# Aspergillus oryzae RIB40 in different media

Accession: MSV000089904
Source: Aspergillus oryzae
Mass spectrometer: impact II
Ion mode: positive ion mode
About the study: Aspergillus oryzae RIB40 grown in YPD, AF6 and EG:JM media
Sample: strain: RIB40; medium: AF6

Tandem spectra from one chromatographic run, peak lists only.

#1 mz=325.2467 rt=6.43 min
|Ion m/z|Int.|
|-----|-----|
|133.0952|39|
|135.1114|40|
|147.0752|41|
|152.1010|38|
|154.1190|67|
|155.1016|81|
|173.1288|39|
|195.1357|47|
|196.1654|39|
|201.0430|68|
|275.2003|44|
|279.0901|75|
|293.2097|39|
|323.1799|100|

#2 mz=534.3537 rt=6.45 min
|Ion m/z|Int.|
|-----|-----|
|194.1111|5|
|210.1080|2|
|212.1221|2|
|222.1431|3|
|234.1428|4|
|250.1398|1|
|282.0916|2|
|318.8599|2|
|347.2294|19|
|348.2372|3|
|363.2253|11|
|364.2289|2|
|485.1250|2|
|534.3546|100|

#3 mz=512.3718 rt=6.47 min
|Ion m/z|Int.|
|-----|-----|
|154.1174|50|
|155.1205|6|
|171.1447|100|
|172.1293|7|
|172.1474|11|
|215.9737|7|
|305.2214|6|
|307.2373|5|
|308.2195|7|
|323.2318|22|
|324.2343|4|
|325.2473|24|
|341.2437|13|
|387.1648|5|

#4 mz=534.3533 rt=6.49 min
|Ion m/z|Int.|
|-----|-----|
|194.1108|9|
|256.0591|2|
|281.0623|3|
|292.0540|3|
|311.1652|2|
|317.1476|3|
|331.0792|2|
|347.2296|11|
|348.2325|3|
|350.2314|3|
|363.2261|12|
|364.2287|4|
|485.1230|4|
|534.3539|100|

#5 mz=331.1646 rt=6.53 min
|Ion m/z|Int.|
|-----|-----|
|157.0701|12|
|166.8962|15|
|172.1080|7|
|184.9085|5|
|198.1235|20|
|199.1277|5|
|200.1031|100|
|201.1071|10|
|225.1351|25|
|226.1196|22|
|243.1464|27|
|244.1507|9|
|271.1417|4|
|293.2091|5|

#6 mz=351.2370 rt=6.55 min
|Ion m/z|Int.|
|-----|-----|
|171.1466|4|
|185.1686|4|
|194.1114|6|
|225.9361|4|
|227.2154|4|
|309.2965|8|
|311.3116|100|
|312.3146|26|
|313.3153|4|
|329.3226|97|
|330.3249|25|
|331.3239|4|
|348.2143|7|
|349.1974|4|

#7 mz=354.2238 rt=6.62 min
|Ion m/z|Int.|
|-----|-----|
|171.1500|9|
|185.1671|6|
|241.2323|7|
|259.2421|8|
|309.2952|9|
|311.3115|97|
|312.3149|27|
|329.3224|100|
|330.3261|31|
|350.2301|7|
|351.2144|7|
|352.2458|16|
|352.3388|47|
|354.2264|8|

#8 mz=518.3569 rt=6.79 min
|Ion m/z|Int.|
|-----|-----|
|154.1174|7|
|172.1296|4|
|194.1113|22|
|225.0418|4|
|236.1582|4|
|239.1588|4|
|335.2693|6|
|344.0587|5|
|347.2291|44|
|348.2319|8|
|371.1596|4|
|380.2370|4|
|381.2396|5|
|518.3578|100|

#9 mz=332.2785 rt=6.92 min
|Ion m/z|Int.|
|-----|-----|
|121.0948|69|
|123.1118|44|
|133.0956|46|
|135.1118|82|
|137.0909|68|
|139.1052|38|
|147.1115|39|
|155.1022|100|
|159.1122|41|
|163.1069|34|
|167.1390|60|
|169.1185|55|
|243.2071|36|
|261.2188|42|

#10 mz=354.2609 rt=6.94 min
|Ion m/z|Int.|
|-----|-----|
|113.0727|12|
|133.0959|12|
|143.1170|14|
|171.0801|13|
|173.1279|17|
|180.0943|13|
|182.1498|12|
|188.8744|13|
|194.1095|31|
|203.8928|14|
|224.1981|12|
|283.0380|13|
|352.2428|12|
|354.2607|100|

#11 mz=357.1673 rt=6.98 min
|Ion m/z|Int.|
|-----|-----|
|133.0948|18|
|139.9180|18|
|141.9158|24|
|191.1000|100|
|219.1705|38|
|261.2192|20|
|275.1987|33|
|277.2623|24|
|278.2462|38|
|295.2738|81|
|354.2409|17|
|354.2622|37|
|355.2635|24|
|357.1659|56|

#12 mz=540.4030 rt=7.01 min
|Ion m/z|Int.|
|-----|-----|
|154.1177|63|
|171.1448|100|
|182.1496|55|
|194.1119|21|
|199.1765|55|
|208.1311|11|
|302.9162|18|
|325.2475|18|
|333.2521|13|
|336.2521|26|
|351.2619|38|
|352.2406|12|
|353.2788|12|
|369.2775|16|

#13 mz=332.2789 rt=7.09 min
|Ion m/z|Int.|
|-----|-----|
|121.0965|91|
|123.1109|71|
|135.1110|92|
|145.0959|71|
|149.0183|64|
|155.1022|95|
|167.1379|55|
|169.1181|60|
|181.1545|62|
|183.1339|67|
|193.9633|100|
|233.2224|64|
|243.2071|49|
|261.2194|68|

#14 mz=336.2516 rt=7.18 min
|Ion m/z|Int.|
|-----|-----|
|125.0550|55|
|135.1125|57|
|141.9148|76|
|145.0950|54|
|149.0895|73|
|149.9505|72|
|166.8967|100|
|170.1148|53|
|213.1613|63|
|251.2340|76|
|278.2499|68|
|280.2613|55|
|298.2699|61|
|334.2335|59|

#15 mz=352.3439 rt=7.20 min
|Ion m/z|Int.|
|-----|-----|
|121.0953|37|
|154.1176|40|
|161.0910|36|
|172.1273|35|
|194.1111|90|
|220.1285|37|
|223.1465|37|
|225.1597|68|
|249.0737|38|
|275.1998|50|
|293.2101|100|
|295.2715|77|
|303.1956|45|
|350.2316|70|

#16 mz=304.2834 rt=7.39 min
|Ion m/z|Int.|
|-----|-----|
|119.0793|89|
|132.9353|99|
|165.0868|58|
|172.8580|69|
|178.0527|55|
|183.0278|63|
|194.9368|72|
|200.8639|87|
|204.9331|100|
|219.8419|56|
|227.1966|88|
|235.8315|57|
|242.2430|99|
|301.1613|78|

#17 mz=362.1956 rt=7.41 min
|Ion m/z|Int.|
|-----|-----|
|118.0812|12|
|121.0234|100|
|122.0257|12|
|135.1147|10|
|143.9155|10|
|151.1062|10|
|153.0852|11|
|153.1211|18|
|194.1113|86|
|199.1086|10|
|275.0736|10|
|291.1909|12|
|320.2521|17|
|327.1519|14|

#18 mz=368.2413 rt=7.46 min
|Ion m/z|Int.|
|-----|-----|
|155.1011|18|
|166.0790|16|
|180.0945|14|
|194.1114|100|
|208.1263|16|
|222.1073|19|
|227.1255|16|
|268.2632|23|
|320.2563|17|
|364.2466|17|
|365.2398|14|
|366.2260|33|
|366.2608|54|
|368.2415|53|

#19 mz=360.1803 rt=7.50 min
|Ion m/z|Int.|
|-----|-----|
|121.0233|13|
|121.0965|5|
|133.0574|4|
|133.0958|5|
|137.0903|6|
|141.9155|7|
|151.1069|100|
|152.1090|17|
|161.0907|4|
|165.1219|9|
|185.1129|4|
|189.1594|5|
|194.1109|9|
|233.1478|4|

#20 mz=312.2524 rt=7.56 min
|Ion m/z|Int.|
|-----|-----|
|121.0967|100|
|137.0915|49|
|147.1121|61|
|154.9979|51|
|161.0908|52|
|173.1259|55|
|175.1423|54|
|179.1376|56|
|181.1174|89|
|250.8948|50|
|256.2615|64|
|257.2234|55|
|277.2147|77|
|293.2127|74|

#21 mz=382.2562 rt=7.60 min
|Ion m/z|Int.|
|-----|-----|
|151.1064|7|
|152.0652|7|
|180.0951|10|
|190.0837|9|
|194.1115|49|
|208.1266|20|
|210.1064|14|
|224.1202|9|
|301.0335|7|
|318.2401|12|
|334.2348|11|
|336.2505|100|
|337.2535|19|
|382.2560|19|

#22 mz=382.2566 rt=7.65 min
|Ion m/z|Int.|
|-----|-----|
|168.1346|6|
|177.1248|5|
|190.0814|10|
|190.1555|7|
|194.1108|33|
|195.1154|5|
|277.2156|6|
|318.2403|14|
|332.2185|6|
|334.2344|5|
|336.2496|100|
|337.2542|20|
|338.2561|6|
|382.2566|17|

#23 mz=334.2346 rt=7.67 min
|Ion m/z|Int.|
|-----|-----|
|125.0907|13|
|139.0699|17|
|140.0644|13|
|158.9568|32|
|163.0714|15|
|164.8680|21|
|166.8962|21|
|194.1116|26|
|215.1249|26|
|254.8664|18|
|330.2788|16|
|331.2090|100|
|332.2162|26|
|334.2365|30|

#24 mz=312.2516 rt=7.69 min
|Ion m/z|Int.|
|-----|-----|
|123.1111|32|
|135.0746|25|
|137.0910|31|
|155.1018|37|
|161.1287|29|
|165.1229|31|
|181.1185|28|
|185.1287|28|
|189.1220|27|
|195.1338|37|
|247.2022|38|
|268.2623|100|
|269.2643|25|
|277.2163|28|

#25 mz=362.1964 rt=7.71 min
|Ion m/z|Int.|
|-----|-----|
|121.0229|16|
|135.1122|7|
|141.9156|7|
|143.9149|6|
|153.1222|100|
|154.1260|11|
|155.1013|6|
|155.1382|8|
|177.1612|5|
|194.1116|29|
|195.1152|4|
|243.2067|7|
|261.2211|6|
|318.2400|4|

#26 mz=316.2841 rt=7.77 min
|Ion m/z|Int.|
|-----|-----|
|119.0798|10|
|123.1111|17|
|133.0962|20|
|147.1116|17|
|161.1276|21|
|165.1225|20|
|179.1392|39|
|180.1418|14|
|217.1913|16|
|219.1704|56|
|256.2616|100|
|257.2661|14|
|268.2628|19|
|316.2822|25|

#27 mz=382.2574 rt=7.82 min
|Ion m/z|Int.|
|-----|-----|
|180.0958|9|
|190.0822|7|
|190.1558|10|
|194.1098|22|
|195.1164|11|
|208.1265|18|
|211.1402|6|
|318.2411|16|
|332.2196|8|
|333.2219|9|
|334.2344|8|
|336.2509|100|
|337.2532|21|
|382.2574|18|

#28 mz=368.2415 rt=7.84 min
|Ion m/z|Int.|
|-----|-----|
|151.0915|20|
|183.0766|20|
|194.1114|100|
|206.1110|31|
|210.1064|37|
|220.1270|33|
|234.1068|20|
|236.1201|40|
|252.1175|24|
|264.1888|20|
|268.2607|65|
|269.2639|19|
|308.2922|49|
|324.3223|21|

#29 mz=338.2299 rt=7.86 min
|Ion m/z|Int.|
|-----|-----|
|125.0898|33|
|135.1114|65|
|139.1057|37|
|145.0963|40|
|149.0930|34|
|149.1267|67|
|153.1225|34|
|159.1127|48|
|170.1130|51|
|177.1595|39|
|181.1555|49|
|240.2306|100|
|243.2070|36|
|261.2209|41|

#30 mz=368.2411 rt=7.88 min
|Ion m/z|Int.|
|-----|-----|
|151.0946|18|
|194.1114|100|
|206.1121|59|
|210.1064|24|
|234.1055|22|
|235.1143|27|
|252.1184|34|
|268.2626|82|
|269.2653|16|
|280.1508|15|
|308.2953|36|
|320.2551|18|
|324.3235|14|
|334.2361|14|

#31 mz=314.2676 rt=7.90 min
|Ion m/z|Int.|
|-----|-----|
|133.0955|20|
|135.1113|19|
|153.0499|28|
|155.1021|41|
|161.1271|17|
|165.1235|36|
|179.1399|35|
|181.1196|18|
|191.1040|19|
|195.1344|21|
|209.1140|100|
|210.1176|19|
|219.1713|35|
|255.2299|46|

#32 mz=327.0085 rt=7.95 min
|Ion m/z|Int.|
|-----|-----|
|137.0909|15|
|147.1115|26|
|149.0908|40|
|155.1014|40|
|159.1122|17|
|165.1228|100|
|167.1390|17|
|172.1298|14|
|174.9885|34|
|179.1380|25|
|181.1189|23|
|231.2086|18|
|247.2030|24|
|277.2153|29|

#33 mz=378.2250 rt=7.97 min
|Ion m/z|Int.|
|-----|-----|
|145.0935|13|
|149.1280|10|
|193.1570|11|
|194.1117|44|
|208.1277|15|
|210.1064|12|
|318.2373|20|
|332.2188|100|
|333.2222|26|
|334.2332|16|
|336.2503|74|
|337.2549|12|
|376.2033|16|
|378.2242|28|

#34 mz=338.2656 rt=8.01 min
|Ion m/z|Int.|
|-----|-----|
|121.0961|50|
|131.0806|26|
|135.1108|31|
|149.1284|24|
|149.9480|22|
|154.1178|29|
|161.1274|27|
|170.1122|38|
|210.2181|45|
|240.2312|45|
|261.2214|34|
|302.2848|42|
|336.2491|100|
|338.2654|87|

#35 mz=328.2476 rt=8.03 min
|Ion m/z|Int.|
|-----|-----|
|135.1113|64|
|145.0958|25|
|147.0752|25|
|147.1113|37|
|149.9483|27|
|153.1231|39|
|163.1073|34|
|165.1225|100|
|179.1388|30|
|181.1188|81|
|249.2170|29|
|277.2153|64|
|278.2177|31|
|284.2943|32|

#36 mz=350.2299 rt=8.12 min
|Ion m/z|Int.|
|-----|-----|
|133.9243|30|
|173.0919|19|
|194.1111|18|
|195.1151|21|
|205.1185|24|
|206.1109|45|
|222.1069|19|
|232.1264|26|
|234.1073|100|
|234.1442|32|
|236.1237|25|
|248.1235|61|
|276.1539|21|
|350.2289|35|

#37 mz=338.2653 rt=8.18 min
|Ion m/z|Int.|
|-----|-----|
|117.9301|42|
|131.0799|42|
|135.1109|49|
|147.1126|50|
|151.9433|34|
|155.1367|74|
|187.1448|43|
|220.1280|36|
|240.2292|58|
|261.2225|34|
|282.2763|100|
|326.3036|37|
|336.2472|85|
|338.2656|89|

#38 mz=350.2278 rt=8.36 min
|Ion m/z|Int.|
|-----|-----|
|166.0800|33|
|180.0946|62|
|194.1109|92|
|219.0611|60|
|220.0908|42|
|222.8521|29|
|224.1216|30|
|234.1074|37|
|236.1239|100|
|247.0579|41|
|248.1230|39|
|250.1403|24|
|291.1907|26|
|296.2933|70|

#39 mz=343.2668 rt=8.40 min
|Ion m/z|Int.|
|-----|-----|
|121.0963|13|
|135.1113|16|
|139.0708|17|
|143.0813|10|
|154.1178|12|
|155.1014|22|
|155.1392|11|
|161.1285|11|
|174.8673|13|
|179.1391|13|
|240.2292|67|
|241.2349|11|
|296.2932|100|
|340.3578|9|

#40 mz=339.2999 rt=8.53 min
|Ion m/z|Int.|
|-----|-----|
|121.0969|40|
|133.0953|37|
|147.1122|77|
|149.1276|49|
|161.1280|62|
|163.1437|47|
|165.1230|44|
|175.1436|54|
|203.1749|37|
|240.2285|100|
|245.2232|59|
|263.2360|51|
|280.2629|36|
|336.2507|37|

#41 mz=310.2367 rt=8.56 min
|Ion m/z|Int.|
|-----|-----|
|121.0953|5|
|133.0960|3|
|145.0964|8|
|149.0913|16|
|159.0161|5|
|163.1063|5|
|179.1388|11|
|181.1179|3|
|191.1031|4|
|229.1916|5|
|247.2032|100|
|248.2068|17|
|275.1996|9|

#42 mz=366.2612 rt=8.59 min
|Ion m/z|Int.|
|-----|-----|
|151.0901|7|
|166.0798|9|
|176.1405|5|
|194.1115|32|
|195.1147|9|
|196.0892|5|
|268.2602|11|
|318.2384|9|
|319.2433|6|
|320.2552|100|
|321.2562|17|
|322.3083|7|
|324.3247|25|
|366.2595|7|

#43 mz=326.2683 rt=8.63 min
|Ion m/z|Int.|
|-----|-----|
|119.0812|61|
|121.0957|62|
|123.1114|70|
|133.0961|100|
|147.1117|97|
|149.1263|72|
|151.0711|72|
|151.1067|79|
|154.1192|68|
|163.1064|84|
|165.1235|80|
|189.1608|62|
|193.1536|65|
|242.7975|96|

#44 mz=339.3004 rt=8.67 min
|Ion m/z|Int.|
|-----|-----|
|121.0960|35|
|147.1115|53|
|149.1279|35|
|151.1069|33|
|161.1277|59|
|163.1430|33|
|165.1233|32|
|175.1438|34|
|240.2299|100|
|245.2225|57|
|261.2197|34|
|280.2640|35|
|283.2621|95|
|336.2492|66|

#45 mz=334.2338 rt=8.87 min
|Ion m/z|Int.|
|-----|-----|
|240.2659|100|
|241.2691|15|
|331.2086|7|
|332.3303|27|

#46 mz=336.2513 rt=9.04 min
|Ion m/z|Int.|
|-----|-----|
|149.1282|18|
|154.1180|29|
|158.9559|25|
|165.1232|24|
|179.1395|23|
|180.1355|19|
|220.1276|88|
|240.2658|100|
|241.2682|26|
|245.2241|21|
|248.1587|62|
|295.2711|24|
|332.3305|33|
|336.2487|31|

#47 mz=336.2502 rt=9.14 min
|Ion m/z|Int.|
|-----|-----|
|165.1226|3|
|220.1272|100|
|221.1314|12|
|234.1430|16|
|235.1478|4|
|240.2677|7|
|241.2687|3|
|278.2467|4|
|295.2732|3|
|332.3292|3|

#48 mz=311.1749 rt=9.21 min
|Ion m/z|Int.|
|-----|-----|
|121.0964|23|
|123.0748|25|
|127.0708|23|
|149.0914|39|
|151.1057|24|
|169.1179|35|
|172.1301|22|
|179.1389|48|
|185.8895|33|
|187.1436|28|
|193.1545|28|
|247.2039|100|
|268.2985|54|
|293.2072|29|

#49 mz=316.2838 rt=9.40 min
|Ion m/z|Int.|
|-----|-----|
|116.0659|4|
|135.1115|4|
|155.1015|4|
|219.1709|5|
|254.2457|4|
|255.2298|100|
|256.2329|19|
|298.2728|27|
|299.2764|7|
|313.2354|4|

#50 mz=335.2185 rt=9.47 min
|Ion m/z|Int.|
|-----|-----|
|206.1119|39|
|210.8733|6|
|212.8753|5|
|215.1238|5|
|220.1283|100|
|221.1299|12|
|240.2660|11|
|241.2695|6|
|277.8328|5|
|295.2733|12|
|331.2089|21|
|332.2131|8|
|332.3308|12|
|335.2212|6|

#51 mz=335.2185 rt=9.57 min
|Ion m/z|Int.|
|-----|-----|
|161.1279|9|
|165.1236|8|
|206.1116|82|
|207.1146|8|
|220.1272|100|
|234.1435|9|
|240.2657|30|
|254.8655|9|
|295.2716|9|
|296.3297|13|
|331.2074|21|
|332.2142|11|
|332.3311|8|
|333.3340|11|

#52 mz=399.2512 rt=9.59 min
|Ion m/z|Int.|
|-----|-----|
|283.2617|22|
|284.2645|4|
|286.1992|3|
|311.2932|100|
|312.2969|21|
|318.2393|4|

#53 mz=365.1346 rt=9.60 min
|Ion m/z|Int.|
|-----|-----|
|178.9614|12|
|180.9755|11|
|182.9556|10|
|194.1113|31|
|194.9563|10|
|196.9711|17|
|206.1114|11|
|210.1066|12|
|256.2959|17|
|318.2388|49|
|319.2432|10|
|320.2556|100|
|321.2589|34|
|324.3246|93|

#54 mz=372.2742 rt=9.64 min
|Ion m/z|Int.|
|-----|-----|
|133.0954|7|
|135.1105|8|
|147.1118|8|
|155.1015|16|
|228.2637|10|
|245.2248|13|
|268.2621|17|
|283.2617|100|
|284.2645|22|
|311.2939|37|
|324.3253|88|
|325.3288|27|
|368.4246|28|
|369.4287|12|

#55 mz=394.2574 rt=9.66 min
|Ion m/z|Int.|
|-----|-----|
|149.0183|10|
|165.1082|12|
|194.1110|19|
|195.1173|18|
|220.1262|12|
|300.2289|9|
|304.2606|16|
|334.2343|12|
|335.2199|11|
|336.2498|36|
|392.2415|16|
|392.2798|13|
|392.3136|11|
|394.2573|100|

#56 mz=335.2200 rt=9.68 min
|Ion m/z|Int.|
|-----|-----|
|175.1436|8|
|203.1401|11|
|206.1112|49|
|220.1278|100|
|221.1323|8|
|240.2661|11|
|275.0720|10|
|278.2458|10|
|331.2100|30|
|332.2115|27|
|332.3301|29|
|333.1913|8|
|333.2108|9|
|333.3311|9|

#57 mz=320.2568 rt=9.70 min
|Ion m/z|Int.|
|-----|-----|
|145.0601|14|
|147.1122|16|
|156.9924|13|
|173.1279|20|
|194.1126|13|
|199.1449|15|
|213.1649|19|
|219.1713|57|
|303.1407|13|
|317.1937|67|
|318.1973|14|
|318.2402|100|
|318.3172|25|
|320.2555|19|

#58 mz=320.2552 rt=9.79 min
|Ion m/z|Int.|
|-----|-----|
|135.9227|19|
|203.1396|22|
|219.1703|86|
|220.1729|19|
|228.2315|19|
|255.2290|26|
|256.2319|18|
|261.1266|23|
|303.1427|38|
|317.1934|100|
|318.1970|21|
|318.2387|96|
|318.3130|51|
|320.2542|35|

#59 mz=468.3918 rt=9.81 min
|Ion m/z|Int.|
|-----|-----|
|133.0801|71|
|155.1021|62|
|170.1128|85|
|172.1279|56|
|177.1076|68|
|194.1118|54|
|195.1177|32|
|239.1452|31|
|263.2363|49|
|280.2599|36|
|283.1745|84|
|318.2382|29|
|368.3527|100|
|466.4992|38|

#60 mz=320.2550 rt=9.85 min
|Ion m/z|Int.|
|-----|-----|
|121.0971|19|
|156.1339|47|
|180.0953|17|
|219.1702|44|
|226.2128|16|
|255.2294|19|
|257.1621|14|
|301.1434|17|
|303.1407|31|
|317.1918|100|
|318.1977|36|
|318.2383|79|
|318.3153|47|
|320.2569|22|

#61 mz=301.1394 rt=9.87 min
|Ion m/z|Int.|
|-----|-----|
|119.0804|14|
|121.0969|12|
|133.0962|15|
|135.1111|9|
|137.0907|9|
|155.1008|9|
|161.1267|11|
|164.1473|10|
|172.8567|19|
|173.1273|12|
|212.2335|100|
|245.2268|9|
|255.1535|10|
|298.3446|11|

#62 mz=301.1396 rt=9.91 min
|Ion m/z|Int.|
|-----|-----|
|121.0967|7|
|123.1131|7|
|133.0961|12|
|135.1117|10|
|147.1112|11|
|151.1078|7|
|165.9745|8|
|169.1161|9|
|170.1227|8|
|172.8582|8|
|189.8604|17|
|212.2338|100|
|213.2370|11|
|247.0747|6|

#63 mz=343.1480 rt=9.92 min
|Ion m/z|Int.|
|-----|-----|
|187.0051|7|
|229.0279|8|
|240.2294|14|
|245.0600|25|
|247.0753|94|
|248.0786|9|
|263.0706|8|
|265.0867|18|
|291.0663|69|
|309.0776|17|
|340.3570|100|
|341.2658|17|
|341.3593|31|
|343.1486|19|

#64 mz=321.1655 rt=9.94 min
|Ion m/z|Int.|
|-----|-----|
|137.0922|28|
|149.0186|37|
|149.1266|28|
|156.1339|68|
|157.1369|43|
|161.1272|30|
|215.8867|26|
|219.1708|100|
|245.2232|31|
|303.1396|26|
|317.1917|58|
|318.2382|88|
|318.3163|30|
|319.1348|42|

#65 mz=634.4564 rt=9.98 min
|Ion m/z|Int.|
|-----|-----|
|133.0810|18|
|177.1076|19|
|194.1123|11|
|209.1139|11|
|220.1270|11|
|247.2035|44|
|291.2302|83|
|292.2318|12|
|302.2445|20|
|318.2396|100|
|319.2436|24|
|320.2549|13|
|336.2503|13|
|343.1479|33|

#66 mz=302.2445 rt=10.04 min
|Ion m/z|Int.|
|-----|-----|
|154.9974|5|
|172.8584|9|
|185.1303|6|
|189.8627|5|
|190.8681|4|
|194.9374|7|
|200.8652|6|
|204.9305|4|
|212.2338|100|
|213.2383|14|
|246.1444|5|
|255.1568|5|
|286.2202|4|
|299.1999|6|

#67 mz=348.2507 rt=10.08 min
|Ion m/z|Int.|
|-----|-----|
|194.1107|32|
|208.1305|14|
|210.1075|14|
|219.1700|14|
|222.1418|19|
|236.1228|15|
|245.0616|14|
|247.0754|19|
|283.2608|16|
|291.0659|22|
|302.2442|100|
|303.2461|23|
|345.2300|20|
|346.3468|40|

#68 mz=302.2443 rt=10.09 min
|Ion m/z|Int.|
|-----|-----|
|135.1112|6|
|149.0910|7|
|171.1091|4|
|172.8558|8|
|184.8577|4|
|189.8615|5|
|190.8710|7|
|200.8654|4|
|212.2340|100|
|213.2370|13|
|227.1746|4|
|228.2300|9|
|255.1536|5|
|299.3098|4|

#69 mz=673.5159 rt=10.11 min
|Ion m/z|Int.|
|-----|-----|
|302.2443|100|
|303.2477|19|
|346.2717|6|
|348.2506|14|

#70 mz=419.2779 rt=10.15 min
|Ion m/z|Int.|
|-----|-----|
|149.0188|1|
|194.1107|1|
|242.1725|1|
|256.2606|2|
|293.1354|4|
|318.2394|1|
|320.2546|1|
|333.1678|1|
|341.3612|1|
|351.0946|3|
|415.3057|1|
|417.2509|1|
|417.2993|1|
|419.2780|100|

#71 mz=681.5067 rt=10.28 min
|Ion m/z|Int.|
|-----|-----|
|165.1076|19|
|194.1113|54|
|302.2440|100|
|303.2476|43|
|318.2395|17|
|348.2512|16|
|350.2298|16|
|350.2663|20|
|352.2457|18|
|366.2610|21|
|385.1794|12|
|551.3306|16|
|607.3934|14|
|679.4448|15|

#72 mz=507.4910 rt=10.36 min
|Ion m/z|Int.|
|-----|-----|
|149.1280|5|
|219.2072|33|
|237.2184|30|
|238.2218|6|
|239.2340|7|
|254.2455|90|
|255.2487|17|
|256.2607|16|
|266.2822|30|
|267.2857|6|
|268.2981|100|
|269.3014|20|
|318.2396|5|
|504.5160|11|

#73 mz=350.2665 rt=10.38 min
|Ion m/z|Int.|
|-----|-----|
|150.0839|17|
|155.1022|11|
|164.0998|4|
|165.1079|10|
|192.0957|7|
|194.1111|100|
|195.1150|10|
|210.1068|8|
|220.1260|4|
|236.1221|4|
|302.2422|4|
|304.2817|3|
|346.3449|6|
|347.3485|4|

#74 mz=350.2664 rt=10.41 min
|Ion m/z|Int.|
|-----|-----|
|150.0839|24|
|155.1016|16|
|165.1088|10|
|194.1109|100|
|195.1149|13|
|210.1061|18|
|211.1112|7|
|236.1230|13|
|254.2812|8|
|302.2668|7|
|304.1854|7|
|304.2590|42|
|346.3450|11|
|347.2029|6|

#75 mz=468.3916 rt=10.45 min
|Ion m/z|Int.|
|-----|-----|
|133.0805|83|
|154.1183|53|
|157.1183|35|
|170.1127|91|
|170.1484|31|
|177.1077|64|
|194.1129|34|
|218.0270|28|
|245.2224|35|
|283.1721|36|
|309.2022|41|
|318.2383|38|
|412.4158|41|
|466.4995|100|

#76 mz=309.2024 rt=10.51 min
|Ion m/z|Int.|
|-----|-----|
|121.0084|42|
|137.0898|22|
|147.1126|22|
|155.1017|26|
|161.1283|26|
|163.1061|20|
|169.1171|20|
|179.1383|33|
|193.1550|22|
|195.1334|24|
|212.2325|22|
|213.2364|27|
|247.2037|100|
|249.2186|20|

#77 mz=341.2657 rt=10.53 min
|Ion m/z|Int.|
|-----|-----|
|121.0967|7|
|147.1117|6|
|149.1274|6|
|161.1279|7|
|181.1543|4|
|187.0060|5|
|240.2291|18|
|261.2196|5|
|280.2625|4|
|283.2616|30|
|284.2639|6|
|296.3304|6|
|326.3036|11|
|341.2656|100|

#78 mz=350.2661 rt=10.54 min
|Ion m/z|Int.|
|-----|-----|
|165.1076|20|
|194.1115|100|
|206.1113|22|
|210.1057|14|
|234.1064|25|
|236.1218|29|
|248.1234|24|
|262.1393|18|
|290.1715|17|
|302.2435|21|
|302.2653|26|
|304.2592|26|
|346.3467|39|
|347.2029|15|

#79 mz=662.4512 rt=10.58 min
|Ion m/z|Int.|
|-----|-----|
|133.0804|45|
|177.1074|35|
|220.1273|20|
|247.2031|61|
|291.2304|100|
|302.2443|26|
|318.2394|64|
|336.2503|26|
|343.1316|22|
|350.2661|20|
|364.2455|19|
|366.2613|24|
|495.2675|31|
|551.3320|29|

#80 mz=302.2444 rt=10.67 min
|Ion m/z|Int.|
|-----|-----|
|121.0951|5|
|155.1022|4|
|159.1133|4|
|161.1271|3|
|185.1295|4|
|204.8605|4|
|212.2336|100|
|213.2370|14|
|242.2446|17|
|282.2778|62|
|283.2621|38|
|284.2649|11|
|298.3080|3|
|300.2309|4|

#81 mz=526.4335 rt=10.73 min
|Ion m/z|Int.|
|-----|-----|
|133.0806|100|
|134.0833|9|
|165.0862|13|
|177.1077|84|
|194.1111|15|
|209.1134|8|
|221.1353|14|
|239.1462|17|
|247.2029|26|
|283.1724|21|
|291.2310|24|
|327.2006|79|
|328.2042|14|
|359.2059|14|

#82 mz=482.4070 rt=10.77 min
|Ion m/z|Int.|
|-----|-----|
|133.0806|75|
|177.1075|46|
|178.1111|7|
|195.1189|17|
|223.0604|17|
|239.1455|22|
|247.2023|7|
|281.0489|13|
|283.1734|69|
|284.1754|8|
|291.2300|6|
|299.0608|8|
|343.1327|7|
|480.5158|100|

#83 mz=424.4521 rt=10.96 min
|Ion m/z|Int.|
|-----|-----|
|186.2183|1|
|255.2299|1|
|256.2611|11|
|257.2643|2|
|309.2781|1|
|320.2539|1|
|324.3249|1|
|343.1306|1|
|424.4520|100|

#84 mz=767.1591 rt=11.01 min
|Ion m/z|Int.|
|-----|-----|
|172.1111|8|
|318.2386|8|
|358.9800|18|
|360.9773|10|
|366.2616|6|
|367.2386|8|
|415.0437|100|
|416.0468|19|
|417.0412|69|
|418.0444|11|
|419.0376|9|
|471.1085|17|
|473.1056|13|
|765.5374|34|

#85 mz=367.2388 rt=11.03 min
|Ion m/z|Int.|
|-----|-----|
|116.0483|15|
|156.1334|29|
|172.1108|51|
|194.1111|27|
|268.2613|14|
|283.2613|45|
|318.2380|27|
|320.2552|100|
|321.2586|20|
|324.3253|95|
|324.3614|18|
|325.3277|18|
|364.2458|29|
|367.2385|82|

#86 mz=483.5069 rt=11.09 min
|Ion m/z|Int.|
|-----|-----|
|133.0806|1|
|177.1071|1|
|194.1108|1|
|239.1461|1|
|256.2607|1|
|283.1721|1|
|318.2384|1|
|343.1315|1|
|366.2615|1|
|480.5158|16|
|481.2659|1|
|481.5182|7|
|483.5069|100|

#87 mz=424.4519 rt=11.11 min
|Ion m/z|Int.|
|-----|-----|
|149.0184|1|
|169.9975|1|
|184.9473|1|
|186.2176|1|
|189.0117|1|
|198.0295|1|
|212.0458|1|
|256.2612|11|
|257.2644|2|
|301.1398|1|
|311.1649|1|
|311.2934|1|
|315.1200|1|
|424.4520|100|

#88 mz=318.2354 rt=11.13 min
|Ion m/z|Int.|
|-----|-----|
|199.1270|12|
|219.1700|17|
|226.2143|12|
|255.2290|52|
|256.2338|16|
|256.2607|100|
|257.2650|22|
|261.1303|15|
|280.2617|14|
|298.2733|10|
|303.1404|23|
|315.1771|62|
|316.1784|12|
|318.2394|56|

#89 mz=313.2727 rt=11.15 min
|Ion m/z|Int.|
|-----|-----|
|121.0959|5|
|135.1121|3|
|145.0958|4|
|147.1119|3|
|153.1224|4|
|155.1017|5|
|165.1219|4|
|169.1181|4|
|247.2037|10|
|255.2294|11|
|256.2614|100|
|257.2647|18|
|268.2975|3|
|275.2006|4|

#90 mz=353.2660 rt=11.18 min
|Ion m/z|Int.|
|-----|-----|
|135.1113|24|
|163.1420|23|
|194.1115|100|
|204.0844|37|
|220.1265|28|
|222.1067|48|
|234.1069|26|
|236.1229|45|
|246.1434|23|
|248.1228|44|
|276.1552|45|
|304.2802|29|
|338.3425|23|
|350.2282|70|

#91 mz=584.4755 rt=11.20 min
|Ion m/z|Int.|
|-----|-----|
|133.0804|98|
|177.1074|100|
|178.1109|14|
|221.1346|16|
|256.2610|22|
|282.2775|13|
|283.1725|19|
|283.2610|10|
|290.2076|12|
|318.2393|42|
|327.2010|18|
|357.1473|21|
|371.2277|60|
|372.2322|11|
